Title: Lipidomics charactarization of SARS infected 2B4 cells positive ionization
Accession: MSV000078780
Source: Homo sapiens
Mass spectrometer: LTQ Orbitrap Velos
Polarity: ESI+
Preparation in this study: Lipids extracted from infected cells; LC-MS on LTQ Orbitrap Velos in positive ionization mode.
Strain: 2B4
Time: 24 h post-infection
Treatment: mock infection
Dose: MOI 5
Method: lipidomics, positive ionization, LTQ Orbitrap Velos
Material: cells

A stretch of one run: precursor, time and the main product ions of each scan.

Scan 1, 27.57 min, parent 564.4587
270.2523: 100
546.4861: 59
321.1817: 28
547.4509: 9
458.1925: 6
271.2893: 6
382.2295: 5
398.2180: 4
508.4641: 3
249.0794: 2
231.2203: 2
232.0511: 2

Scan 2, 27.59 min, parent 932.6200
897.6493: 100
914.6787: 42
841.6495: 32
915.6439: 31
859.6325: 26
803.5010: 22
785.5312: 21
259.1505: 16
747.4739: 15
286.9302: 14
564.5557: 8
640.4672: 8
876.5112: 8
639.5040: 7
672.5720: 6
896.6545: 5
888.6829: 5
886.6398: 5

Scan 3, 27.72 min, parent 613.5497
269.1686: 100
557.3237: 74
327.2486: 55
203.1179: 29
309.2341: 24
287.1793: 22
595.4031: 20
271.1781: 15
381.3208: 15
253.1868: 10
201.1068: 9
343.2351: 9
171.0429: 8
199.1283: 7
449.4482: 7
291.2524: 7
596.2607: 6
501.2820: 6

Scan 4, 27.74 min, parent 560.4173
504.3653: 100
542.4242: 72
560.4162: 62
543.3557: 51
500.4088: 18
514.2725: 13
524.4501: 12
251.1977: 12
522.3339: 11
417.1566: 11
473.3443: 8
235.0085: 7
525.2883: 6
239.1989: 6
541.5783: 6
397.2930: 5
501.3820: 5
503.5430: 5

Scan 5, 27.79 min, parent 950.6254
765.3395: 100
709.3215: 86
653.2466: 24
747.4420: 17
821.3605: 16
803.5329: 10
691.4557: 7
859.6050: 4
597.2537: 4
543.2890: 3
766.0872: 3
932.7502: 2
690.5229: 2

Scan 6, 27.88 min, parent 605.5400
265.2190: 100
267.2357: 39
321.2469: 32
293.2566: 24
531.5396: 23
247.2025: 19
549.3781: 16
587.4200: 13
266.2387: 12
249.3162: 9
349.2932: 9
239.1937: 8
135.0571: 8
342.2968: 7
341.2667: 7
151.0729: 7
149.0780: 7
137.0666: 7

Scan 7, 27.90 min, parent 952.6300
767.4194: 100
711.3654: 71
766.4934: 62
710.3978: 56
749.4393: 20
655.3575: 18
823.4719: 16
765.4831: 16
654.2922: 15
709.4149: 14
692.4834: 11
805.5175: 10
748.4180: 10
822.5373: 8
934.7709: 7
861.6067: 6
653.3855: 6
693.4794: 6

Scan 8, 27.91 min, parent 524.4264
270.2566: 100
506.4375: 33
507.4378: 9
271.2108: 6
281.1658: 3
184.0506: 2

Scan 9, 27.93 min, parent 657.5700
372.2836: 100
342.2878: 62
371.2804: 61
341.2805: 53
203.1157: 32
298.2130: 21
201.1031: 21
204.1120: 19
297.2137: 19
267.2056: 19
582.5673: 19
373.2664: 18
145.0382: 17
215.1213: 17
316.2207: 17
639.5811: 16
315.2163: 15
159.0453: 15

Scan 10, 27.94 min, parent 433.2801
377.1823: 100
363.1904: 40
397.3067: 28
415.2900: 5
320.9504: 4
416.2022: 2

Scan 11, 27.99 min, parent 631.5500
342.2904: 100
341.3110: 73
343.2944: 33
346.2546: 14
345.2702: 10
272.2152: 8
271.2023: 7
293.2690: 4
290.2259: 4
347.2754: 4
289.2134: 3
613.4927: 3
267.2341: 3
268.2312: 3
556.5574: 3
265.2301: 3
273.2056: 3
557.5984: 2

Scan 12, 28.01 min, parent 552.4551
535.4990: 100
534.4905: 97
298.3064: 85
342.1903: 14
270.2599: 7
281.1575: 6
496.3120: 6
316.3251: 4
195.0785: 3

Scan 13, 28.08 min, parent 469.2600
433.2924: 100
399.1711: 91
413.2479: 21
451.3465: 13
412.3207: 5
316.2989: 5
298.2825: 5
367.2525: 3
285.1783: 3
452.3933: 2

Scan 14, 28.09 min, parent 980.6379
841.5586: 100
897.6570: 86
803.4760: 53
962.7054: 47
859.5558: 41
785.5016: 35
637.5864: 23
720.5314: 20
915.6834: 19
259.0482: 18
747.4651: 16
639.5241: 14
851.5529: 13
931.6307: 10
963.6567: 9
691.4709: 9
944.5431: 8
914.6807: 8

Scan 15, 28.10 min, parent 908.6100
648.5998: 100
890.6387: 98
879.6770: 43
283.0572: 22
891.5611: 21
873.7028: 19
647.5618: 18
650.6902: 18
723.5745: 15
712.5970: 14
865.7095: 13
872.7055: 13
848.6579: 13
880.6584: 12
852.6112: 11
850.5008: 11
876.0964: 9
896.1332: 8

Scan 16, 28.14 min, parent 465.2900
365.1771: 100
427.3167: 67
447.3215: 30
409.2733: 22
435.2929: 13
364.2029: 13
428.3052: 12
429.3795: 12
448.2959: 5
226.1884: 5
363.2603: 4
446.3881: 4
395.2458: 3
339.2557: 3
434.2977: 2
210.1544: 2

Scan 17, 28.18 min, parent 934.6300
749.3833: 100
805.4180: 28
731.4326: 23
693.4560: 22
787.5541: 15
899.7267: 11
527.3463: 7
861.4587: 7
843.6465: 6
637.3555: 5
675.3994: 4
583.3969: 3
916.5699: 3
639.5404: 3
674.6030: 3
750.1707: 3

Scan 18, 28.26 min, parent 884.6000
866.5973: 100
848.5557: 15
624.5104: 14
282.9670: 13
508.4194: 11
625.6111: 9
605.6213: 8
183.9484: 8
867.6266: 7
849.5947: 6
524.3985: 6
671.5964: 6
627.6191: 5
545.4295: 5
824.6076: 4
688.5521: 4
838.7335: 4
850.6234: 4

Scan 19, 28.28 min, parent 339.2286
283.1592: 100
233.1430: 35
265.2303: 34
321.2828: 27
247.2059: 17
135.0686: 9
303.3018: 9
175.0700: 7
95.0907: 6
282.1637: 6
255.1555: 6
149.0807: 6
311.2194: 6
177.1045: 5
121.0647: 5
199.0952: 5
322.3133: 5
109.0847: 5

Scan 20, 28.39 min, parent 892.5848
763.3934: 100
707.3528: 78
819.4782: 54
745.4665: 50
557.2264: 33
501.2781: 26
651.2692: 25
801.5140: 24
689.3983: 23
857.5605: 16
539.2712: 9
874.6526: 7
483.1887: 7
875.5870: 6
633.4081: 5
595.3602: 3
323.2081: 3

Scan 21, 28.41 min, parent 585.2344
568.1868: 100
211.1817: 27
340.0110: 17
566.7708: 2

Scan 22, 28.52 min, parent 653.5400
341.3049: 100
369.2898: 62
597.3950: 60
367.3360: 35
635.5470: 35
342.3061: 24
185.1118: 23
267.2283: 21
213.1418: 20
313.2404: 20
295.2182: 19
171.0869: 18
199.1243: 17
201.1601: 16
159.0853: 15
157.0439: 14
145.0719: 13
636.4988: 13

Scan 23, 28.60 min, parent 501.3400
445.2600: 100
444.2885: 93
443.3261: 12

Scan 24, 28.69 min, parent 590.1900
573.3921: 100
572.5095: 23
571.4932: 8
530.4435: 5
534.3809: 5
531.4355: 3
533.3599: 3
529.3679: 3
449.3185: 3
307.2936: 2
447.3427: 2

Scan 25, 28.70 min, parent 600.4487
313.2366: 100
544.3755: 74
314.2190: 58
582.2889: 22
543.3269: 19
583.4238: 18
269.2544: 9
270.1491: 8
488.2677: 5
203.1376: 5
271.2603: 3
311.2776: 3
298.3282: 3
343.3018: 2
387.3054: 2
367.2941: 2
487.2761: 2
499.4290: 2

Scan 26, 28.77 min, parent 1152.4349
1134.8739: 100
606.6797: 67
887.9547: 42
653.4337: 41
1133.8289: 39
269.2618: 36
1092.8416: 31
605.6902: 30
287.3129: 25
1135.7356: 25
1067.7504: 23
1081.6000: 21
1089.2684: 21
627.7990: 19
1142.2606: 18
906.7062: 18
1057.3505: 17
1104.8900: 16

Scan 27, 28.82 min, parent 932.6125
914.6215: 100
286.9771: 29
876.6111: 18
897.7111: 17
691.1405: 15
915.6228: 13
821.0450: 13
841.6960: 10
896.7445: 10
873.7055: 10
640.5481: 10
736.5699: 8
886.6645: 8
747.6318: 8
923.8820: 8
902.8624: 7
910.3677: 7
287.9982: 7

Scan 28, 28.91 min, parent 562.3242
516.3198: 100
506.2896: 97
544.4547: 79
328.1581: 72
252.1099: 52
311.1406: 33
503.3342: 29
206.0739: 22
255.0799: 22
545.4338: 16
270.2629: 15
224.0998: 14
505.3740: 12
208.0981: 11
219.1327: 8
329.2235: 8
422.3840: 8
234.0874: 8

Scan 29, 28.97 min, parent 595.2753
578.2553: 100
321.9845: 49
239.1735: 20
577.6044: 11
539.3026: 5
576.5770: 3

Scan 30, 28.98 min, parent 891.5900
631.6087: 100
873.6136: 88
706.6685: 88
874.6082: 20
862.5579: 18
845.5167: 17
539.2167: 17
507.3306: 16
607.4225: 16
705.6633: 15
505.2868: 14
671.5812: 12
856.5468: 11
611.4409: 11
855.6774: 11
831.7027: 11
835.6854: 11
629.6683: 11
